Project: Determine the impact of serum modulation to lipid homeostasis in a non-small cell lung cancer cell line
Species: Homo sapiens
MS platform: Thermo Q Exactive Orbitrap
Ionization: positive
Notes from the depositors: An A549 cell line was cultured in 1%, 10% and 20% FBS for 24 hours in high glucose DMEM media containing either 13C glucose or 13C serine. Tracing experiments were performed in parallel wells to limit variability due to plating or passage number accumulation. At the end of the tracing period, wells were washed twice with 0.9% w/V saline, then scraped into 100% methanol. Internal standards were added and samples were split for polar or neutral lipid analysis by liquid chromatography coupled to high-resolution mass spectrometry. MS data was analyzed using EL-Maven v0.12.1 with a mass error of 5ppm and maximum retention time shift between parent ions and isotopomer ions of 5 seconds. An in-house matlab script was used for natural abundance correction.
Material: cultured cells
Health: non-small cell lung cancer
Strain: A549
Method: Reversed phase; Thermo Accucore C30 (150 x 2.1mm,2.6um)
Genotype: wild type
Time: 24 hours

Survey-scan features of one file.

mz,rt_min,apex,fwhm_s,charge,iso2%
957.829,23.42,1.3e6,8,1,102
1003.841,23.42,1.2e6,6,1,69
956.765,23.43,1.8e6,7,1,39
925.795,23.45,3.0e7,6,1,43
922.785,23.45,1.2e7,6,1,36
931.815,23.45,1.0e7,6,1,95
929.809,23.45,8.6e6,6,1,-
935.828,23.45,6.9e6,6,1,49
930.750,23.45,2.0e6,7,1,38
939.841,23.45,1.5e6,6,1,41
977.825,23.47,1.8e6,12,1,-
813.769,23.49,2.8e7,6,1,14
899.780,23.49,6.5e6,6,1,-
905.800,23.49,4.3e6,6,1,110
909.813,23.49,3.9e6,6,1,64
903.794,23.49,3.4e6,6,1,-
818.724,23.49,2.8e6,6,1,-
913.827,23.49,2.0e6,6,1,71
896.769,23.49,1.6e6,6,1,-
875.780,23.51,1.5e6,24,1,52
953.826,23.68,9.3e6,8,1,-
927.811,23.71,1.4e7,7,1,46
924.801,23.71,5.1e6,7,-,-
933.831,23.71,4.2e6,6,1,83
931.824,23.71,3.5e6,7,1,-
937.844,23.71,2.5e6,7,1,56
898.785,23.71,2.0e6,9,-,-
901.796,23.75,4.9e6,10,1,-
907.815,23.75,2.3e6,9,1,99
905.815,23.75,1.7e6,38,1,-
875.788,23.76,2.1e6,16,1,-
911.829,23.76,1.8e6,8,1,64
877.795,23.78,1.1e7,16,1,33
855.793,23.79,5.2e6,9,1,-
851.780,23.80,1.4e7,10,1,42
857.799,23.80,6.5e6,10,1,92
861.813,23.80,4.4e6,10,1,57
939.811,23.80,1.3e6,7,1,-
848.770,23.81,5.7e6,11,1,33
865.826,23.81,1.6e6,11,1,62
825.764,23.84,6.6e6,7,1,48
831.784,23.84,5.4e6,7,1,103
835.798,23.84,4.3e6,8,1,78
829.778,23.84,3.8e6,9,1,-
979.842,23.84,3.7e6,9,1,87
822.754,23.84,3.1e6,8,1,34
839.811,23.84,2.6e6,8,1,84
976.831,23.84,1.5e6,7,-,-
843.824,23.84,1.4e6,9,1,61
864.822,23.84,1.2e6,12,-,-
952.823,23.86,1.6e6,7,-,-
955.833,23.87,5.3e6,7,1,46
903.811,23.87,4.3e6,17,1,-
950.816,23.87,2.7e6,7,-,-
959.846,23.87,2.1e6,7,1,100
963.859,23.87,1.6e6,7,1,68
900.800,23.87,1.6e6,8,-,-
796.738,23.88,2.4e6,7,1,18
874.785,23.90,3.3e6,16,-,-
883.815,23.91,2.0e6,16,1,99
881.808,23.91,1.8e6,17,1,-
887.828,23.91,1.4e6,16,1,54
893.833,24.07,1.3e7,6,1,14
891.812,24.11,1.8e6,10,1,-
865.796,24.14,3.3e6,8,1,35
846.756,24.15,2.6e6,6,1,-
862.785,24.15,1.2e6,8,1,35
841.801,24.16,2.9e7,6,1,15
953.827,24.17,1.2e7,7,1,75
959.847,24.17,2.1e6,6,1,94
963.860,24.17,1.6e6,7,1,62
919.849,24.18,7.6e6,6,1,16
950.817,24.19,3.0e6,7,1,61
929.825,24.20,7.4e6,7,1,57
926.817,24.20,2.1e6,7,-,-
924.802,24.20,1.4e6,7,1,-
839.780,24.20,1.3e6,7,1,-
937.848,24.21,2.7e6,7,1,68
933.835,24.21,3.1e6,7,1,99
927.813,24.22,5.2e6,6,1,-
909.831,24.24,1.3e6,8,1,94
867.817,24.25,2.0e7,6,1,15
872.772,24.26,1.9e6,6,1,-
640.317,24.43,5.0e6,985,-,-
910.781,24.44,1.5e6,7,1,42
905.826,24.47,2.3e7,8,1,41
902.816,24.47,8.4e6,7,1,40
955.842,24.47,5.8e6,7,1,56
926.816,24.47,2.1e6,9,1,-
952.832,24.47,1.6e6,7,-,-
915.859,24.47,1.5e6,17,1,49
568.296,24.48,7.7e7,1125,-,-
911.845,24.48,2.1e6,16,1,88
641.321,24.48,1.3e6,988,-,-
879.811,24.49,4.2e7,8,1,44
876.801,24.49,1.8e7,7,1,35
885.830,24.49,1.6e7,7,1,97
929.826,24.49,3.9e6,10,1,-
897.870,24.49,1.5e6,8,1,64
935.845,24.49,1.5e6,8,1,101
883.824,24.50,1.4e7,7,1,-
889.843,24.50,1.2e7,8,1,56
893.856,24.50,3.5e6,7,1,59
884.766,24.51,2.4e6,8,1,46
569.299,24.52,2.2e7,984,-,-
931.837,24.52,2.7e6,13,-,-
939.859,24.52,1.3e6,8,-,-
580.528,24.53,1.3e6,9,1,27
863.829,24.55,1.3e7,7,1,76
850.786,24.55,8.8e6,7,1,37
932.841,24.55,1.6e6,13,-,-
875.868,24.55,1.3e6,7,1,57
853.796,24.56,2.1e7,7,1,50
859.815,24.56,1.5e7,7,1,109
857.809,24.56,1.1e7,7,1,-
867.842,24.56,7.4e6,7,1,78
871.855,24.56,4.3e6,7,1,62
933.845,24.56,1.5e6,12,-,-
833.800,24.61,3.2e6,6,1,108
831.793,24.61,2.4e6,6,1,-
981.857,24.61,2.0e6,7,1,104
824.770,24.62,4.9e6,7,1,23
837.813,24.62,3.4e6,6,1,87
827.780,24.62,3.1e6,6,1,47
841.827,24.62,2.7e6,6,1,91
845.840,24.62,2.1e6,6,1,74
688.602,24.68,5.0e6,7,1,12
369.351,24.69,1.6e6,7,1,-
947.880,24.86,2.4e6,7,1,16
893.828,24.89,2.4e6,8,1,43
714.618,24.94,5.9e7,7,1,16
369.351,24.94,1.3e7,7,1,4
719.573,24.94,6.5e6,8,1,13
867.811,24.94,1.8e6,7,1,42
742.649,24.94,1.4e6,7,1,19
957.858,24.95,1.9e6,8,1,77
735.547,24.95,1.3e6,8,1,16
930.849,25.16,1.3e6,8,-,-
933.860,25.17,4.2e6,8,1,65
664.603,25.22,1.7e6,10,1,12
917.876,25.26,3.5e6,9,1,60
912.798,25.26,1.3e6,8,1,57
907.843,25.27,1.7e7,8,1,57
904.833,25.27,5.8e6,7,1,42
913.863,25.27,4.0e6,8,1,109
921.888,25.29,1.2e6,9,1,-
690.618,25.34,2.1e7,8,1,14
881.827,25.34,1.5e7,7,1,59
887.847,25.34,8.7e6,7,1,106
891.860,25.34,7.8e6,7,1,67
878.818,25.34,5.0e6,7,1,42
895.873,25.34,3.8e6,7,1,69
899.887,25.34,1.8e6,7,1,69
885.841,25.35,6.6e6,7,1,-
695.572,25.35,1.8e6,8,1,14
369.351,25.36,7.4e6,12,1,3
861.832,25.40,2.7e6,6,1,-
863.839,25.41,3.2e6,7,1,99
855.812,25.41,3.2e6,6,1,58
867.852,25.41,2.6e6,6,1,87
859.825,25.41,2.0e6,6,1,-
871.865,25.41,1.8e6,7,1,90
716.634,25.42,1.8e7,7,1,25
852.802,25.42,2.5e6,7,1,26
721.589,25.44,1.7e6,8,1,21
742.650,25.57,8.1e6,7,1,75
647.647,25.79,2.4e6,6,1,9
1263.172,25.84,1.6e6,6,1,47
640.603,25.85,6.7e6,8,1,11
369.351,25.91,7.1e6,22,1,4
666.618,25.93,1.2e7,8,1,12
671.573,25.94,1.3e6,8,1,13
699.678,25.97,5.6e6,7,1,10
376.395,25.98,1.6e6,12,1,4
692.634,26.01,4.9e6,14,1,-
725.693,26.06,3.1e6,7,1,10
935.874,26.06,1.6e6,11,1,94
718.650,26.09,7.0e6,7,1,44
917.886,26.14,1.4e6,8,1,93
913.872,26.14,1.3e6,8,1,98
909.860,26.15,3.1e6,7,1,70
880.833,26.25,1.3e6,8,1,24
654.618,26.33,2.3e6,8,-,-
744.666,26.36,1.9e6,12,1,84
770.681,26.43,3.5e6,6,1,92
675.677,26.76,2.9e6,7,1,10
376.395,26.76,1.6e6,7,1,-
1326.278,26.77,1.4e6,6,1,59
673.588,26.81,2.6e6,10,1,15
668.634,26.82,3.3e7,8,1,16
369.351,26.82,1.8e7,9,1,4
1319.235,26.82,1.1e7,6,1,57
1324.189,26.82,1.4e6,7,1,53
694.649,26.89,1.8e6,8,1,31
720.665,26.94,1.3e6,8,1,61
642.618,27.06,5.6e6,8,1,11
1267.203,27.06,2.6e6,6,1,46
696.665,27.80,2.1e6,8,1,43
369.351,27.82,1.5e6,9,1,4
369.351,28.11,1.7e6,8,1,4
